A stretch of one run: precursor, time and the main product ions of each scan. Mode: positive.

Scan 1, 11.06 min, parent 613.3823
# m/z	RA
57.0126	2
68.0659	2
70.0643	2
83.0483	2
99.0905	7
122.8660	2
124.0863	12
147.1015	3
180.0342	2
225.9159	2
230.8117	3
236.0676	19
264.0610	5
274.2524	19
288.1003	2
299.2454	10
316.2730	15
333.3010	4
345.7277	2
350.3234	7
362.1466	9
372.0624	4
378.2904	3
404.1661	13
445.3985	32
446.3839	14
463.4100	100
531.4047	3
533.0942	2
549.4071	7
595.3706	5
596.3591	6
613.3831	38

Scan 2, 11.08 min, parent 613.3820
# m/z	RA
86.0545	3
94.0858	3
104.9932	5
124.0854	8
170.9990	3
172.1954	4
200.7921	4
208.2287	3
230.0452	3
236.0674	14
260.1499	4
264.0617	4
274.2527	16
294.3066	3
299.2461	8
316.2742	15
324.3523	3
362.1440	9
404.1662	7
445.3994	31
446.3842	18
463.4106	100
504.6074	3
531.3996	4
595.3661	6
596.3487	7
613.3911	25

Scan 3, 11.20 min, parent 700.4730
# m/z	RA
51.9804	5
58.9036	6
87.8949	7
108.8464	6
132.8611	5
141.1017	94
144.1701	5
214.0619	6
214.2615	7
237.1872	7
274.2522	86
299.2475	14
316.2736	100
345.0845	6
384.2868	6
532.3791	12
542.2650	7
560.3779	89
589.8260	6
672.4722	16
700.4739	82

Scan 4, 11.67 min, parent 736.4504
# m/z	RA
83.0003	4
141.1019	31
156.9908	4
217.0518	4
274.2518	19
316.2727	25
318.6851	4
362.2620	4
445.6588	5
446.2704	4
500.8723	4
516.3893	14
532.3869	16
586.4763	11
612.4520	8
638.4631	7
653.6260	4
654.4661	7
656.4807	27
672.4796	100
682.4650	16
691.6348	4
700.4672	16

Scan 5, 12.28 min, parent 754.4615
# m/z	RA
99.0916	3
124.0867	8
141.1025	3
142.0860	21
159.1127	15
192.1496	3
236.0680	8
237.1704	3
254.1971	9
265.1648	3
274.2527	15
299.2484	6
316.1418	3
316.2738	15
362.1472	18
377.1584	15
404.1686	16
429.3583	4
446.3844	13
586.4806	4
587.4636	9
596.3506	4
604.4897	100
605.4919	2
754.4614	19

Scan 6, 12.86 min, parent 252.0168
# m/z	RA
53.8920	7
139.0945	8
213.2236	9
219.2119	8
229.0006	100
229.0201	15
230.9990	21
247.0112	57

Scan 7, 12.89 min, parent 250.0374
# m/z	RA
79.0097	9
102.0604	10
147.1218	10
185.0235	10
205.0966	94
222.1844	29
227.0213	50
227.0394	24
229.0008	100
232.0777	21
247.0109	58

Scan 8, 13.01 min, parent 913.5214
# m/z	RA
86.0958	14
107.9135	4
198.1120	43
212.1377	5
226.1066	54
283.1284	40
342.1643	31
352.1494	100
370.1605	21
426.1255	4
429.1281	4
439.6960	5
533.7060	4
540.6697	5
833.3880	5

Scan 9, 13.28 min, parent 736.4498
# m/z	RA
141.1017	13
274.2522	6
316.2738	12
446.3833	21
447.3892	3
586.4781	100
587.4814	22
656.4837	6
682.4617	2
736.4500	6

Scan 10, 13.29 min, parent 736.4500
# m/z	RA
141.1019	12
274.2525	6
316.2740	12
446.3841	23
586.4783	100
587.4811	14
656.4858	6
682.4656	2
736.4508	5

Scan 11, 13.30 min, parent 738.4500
# m/z	RA
92.8706	2
141.1022	17
274.2543	8
316.2743	12
320.3254	2
340.3463	2
374.2474	2
446.3853	25
447.3858	4
448.3876	3
515.6154	2
586.4785	100
587.4786	7
588.4844	27
656.4859	8
682.4642	4
721.4169	2
738.4427	7

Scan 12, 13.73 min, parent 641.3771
# m/z	RA
57.9771	2
70.8988	2
86.0956	4
99.8919	3
128.8570	3
236.0678	20
243.8562	2
264.0614	5
274.2520	15
299.2470	49
301.2640	4
309.2961	2
316.2743	16
319.2732	7
330.4046	3
343.2843	17
344.2688	5
360.3077	5
361.2928	20
367.1477	3
378.3244	3
428.2529	3
429.3544	3
456.3671	5
469.2850	2
474.3766	6
491.4050	100
641.3755	24

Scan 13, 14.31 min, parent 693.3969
# m/z	RA
56.0489	4
59.0559	4
61.0049	4
94.9455	4
97.0766	4
105.0808	4
120.9608	5
125.1645	4
141.1017	93
153.1693	5
228.0513	4
236.0675	19
255.2098	8
272.2368	17
290.2482	21
519.8721	4
529.1931	4
543.4268	38
553.2971	4
559.9009	4
586.5399	5
619.4005	7
693.3955	100

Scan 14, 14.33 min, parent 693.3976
# m/z	RA
50.0162	4
62.9594	4
71.1035	5
74.9381	4
103.9226	4
124.8870	4
125.0893	5
141.1019	100
178.9773	4
181.2323	5
236.0665	15
272.2350	11
290.2463	23
296.0795	5
335.1872	4
357.4223	4
360.0442	5
458.1499	7
497.6715	5
526.6189	5
543.4265	42
546.8246	5
659.9109	7
665.8657	5
693.3961	81

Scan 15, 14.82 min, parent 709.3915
# m/z	RA
66.8962	2
71.0806	3
73.0306	2
98.0591	9
114.0548	4
124.0745	8
125.1127	3
140.0699	7
142.0857	100
148.0942	3
150.0903	6
176.0935	3
189.1634	24
221.1261	13
223.1425	9
235.1431	63
236.0674	7
236.1385	26
246.0505	2
249.1583	5
270.3041	2
287.1747	6
411.2994	91
452.9675	3
458.1487	3
499.1905	7
517.2034	15
568.6799	2
601.5758	3
619.9152	3
635.1040	3
687.3912	3

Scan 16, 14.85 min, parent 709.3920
# m/z	RA
68.0940	2
75.0168	2
98.0591	8
114.0538	6
114.9275	3
123.0914	2
124.0753	13
125.0703	3
133.0997	4
138.0145	2
140.0698	4
141.0406	2
142.0857	100
150.0907	3
151.0860	4
152.0694	2
189.1632	30
219.1114	3
220.2653	2
221.1275	13
222.8939	2
223.1420	8
235.1432	68
236.0659	7
236.1386	29
249.1586	5
285.7802	2
287.1727	5
326.2419	3
411.2990	92
423.3182	3
499.1932	9
517.2022	21
602.2568	3
648.5656	3

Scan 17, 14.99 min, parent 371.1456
# m/z	RA
60.0580	4
88.0943	4
89.0589	4
146.9465	4
205.8441	4
220.8509	4
227.0055	5
245.8816	5
311.1612	7
371.1455	100

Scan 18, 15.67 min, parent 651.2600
# m/z	RA
336.1199	66
337.1230	100
338.1255	67

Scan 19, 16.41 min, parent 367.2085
# m/z	RA
50.0458	4
64.9112	4
100.8897	5
122.8489	5
141.8474	5
180.2265	4
183.1483	5
204.0243	5
231.0993	17
243.7457	4
246.1228	11
270.9738	4
305.8874	5
308.1595	4
333.2650	5
344.1924	4
367.2064	100

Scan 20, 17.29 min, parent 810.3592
# m/z	RA
100.0392	3
130.0502	2
135.0803	12
145.0652	3
145.1010	4
147.0808	7
155.0863	2
156.0659	5
161.0958	10
173.0959	37
234.1122	100
246.1130	5
290.1388	12
483.2092	7

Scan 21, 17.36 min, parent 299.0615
# m/z	RA
67.0848	60
85.0105	61
95.0349	61
99.1335	57
120.8898	61
139.8371	67
144.1550	63
225.1267	100
238.0294	60
285.0287	88

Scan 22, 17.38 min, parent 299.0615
# m/z	RA
53.0025	33
84.1108	29
106.0961	30
143.8611	29
181.2034	34
182.2186	31
197.1329	38
199.7732	40
215.1075	48
253.9588	35
260.9750	32
282.2275	33
283.0495	54
285.0282	100

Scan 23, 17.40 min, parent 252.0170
# m/z	RA
61.9561	10
151.0323	10
183.0688	11
187.1913	13
229.0011	100
230.9973	35
247.0117	37

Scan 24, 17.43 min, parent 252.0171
# m/z	RA
80.9971	30
90.9286	29
112.8755	28
191.1958	32
199.1334	34
206.0596	35
229.0006	100
232.0024	35
247.0099	31

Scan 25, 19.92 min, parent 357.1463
# m/z	RA
67.9881	5
80.0364	4
145.8092	6
205.1318	5
231.2528	5
260.1119	4
324.3378	5
343.3960	5
357.1475	100

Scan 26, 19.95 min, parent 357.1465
# m/z	RA
51.9740	7
66.9764	7
99.0726	7
106.0929	7
202.8818	7
357.1473	100

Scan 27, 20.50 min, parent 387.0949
# m/z	RA
77.9837	4
87.8915	4
94.9580	4
137.1568	4
196.1757	4
251.8436	4
252.1148	7
266.1658	23
275.1446	4
290.1669	4
293.1545	11
303.0022	6
309.9194	4
310.8528	4
331.0336	7
345.0848	4
354.0604	9
368.7096	4
372.0697	8
387.0938	100

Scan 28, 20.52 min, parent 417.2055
# m/z	RA
70.0317	4
78.9726	3
84.0154	3
121.0281	100
130.8376	3
149.0582	9
169.8163	4
171.1163	4
211.1095	9
239.1062	82
241.1194	8
267.0987	11
295.1677	27
297.1818	9
315.1344	4
339.1205	12
343.1300	4
361.1432	82
363.1238	4
364.0421	4
371.1448	9
381.1296	9
387.6907	4
399.1442	21
405.4543	4
417.2037	10

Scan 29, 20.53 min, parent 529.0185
# m/z	RA
50.0032	4
52.0516	4
61.9260	4
72.9957	4
74.9225	4
91.0541	17
99.9919	4
140.8698	5
149.0948	4
160.1787	4
165.0694	21
166.0772	100
168.9644	72
170.9626	67
204.0923	8
219.1151	7
222.1017	8
237.1284	5
244.9956	55
246.9932	52
251.1405	11
261.1268	5
265.1201	9
283.1331	29
307.1462	15
310.0966	7
311.1055	19
353.2245	4
367.1678	15
391.0297	8
393.0275	9
445.8561	4
490.2569	7

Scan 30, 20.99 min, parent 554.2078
# m/z	RA
88.0228	3
111.0794	5
130.0774	15
149.0950	3
158.0716	7
194.1071	6
195.1154	3
198.9937	28
209.0591	5
209.1319	3
212.9716	7
220.1244	16
220.9782	10
232.1233	3
237.1258	9
237.9924	6
238.9885	100
263.1412	6
265.1216	60
275.0247	12
283.0068	3
283.1308	9
297.1465	7
301.0400	3
303.0327	4
312.1484	4
318.3328	3
325.0385	5
393.0652	5
401.0048	3
421.0596	6
444.0886	5
449.1274	7
467.9214	3
477.1209	6
480.0429	3

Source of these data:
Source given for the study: environmental samples
Acquired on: Q Exactive
Preparation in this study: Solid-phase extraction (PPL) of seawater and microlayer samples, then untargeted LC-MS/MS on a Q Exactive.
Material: sea surface microlayer
Extract: solid-phase extraction (PPL)
Setting: seaspray mesocosm
Data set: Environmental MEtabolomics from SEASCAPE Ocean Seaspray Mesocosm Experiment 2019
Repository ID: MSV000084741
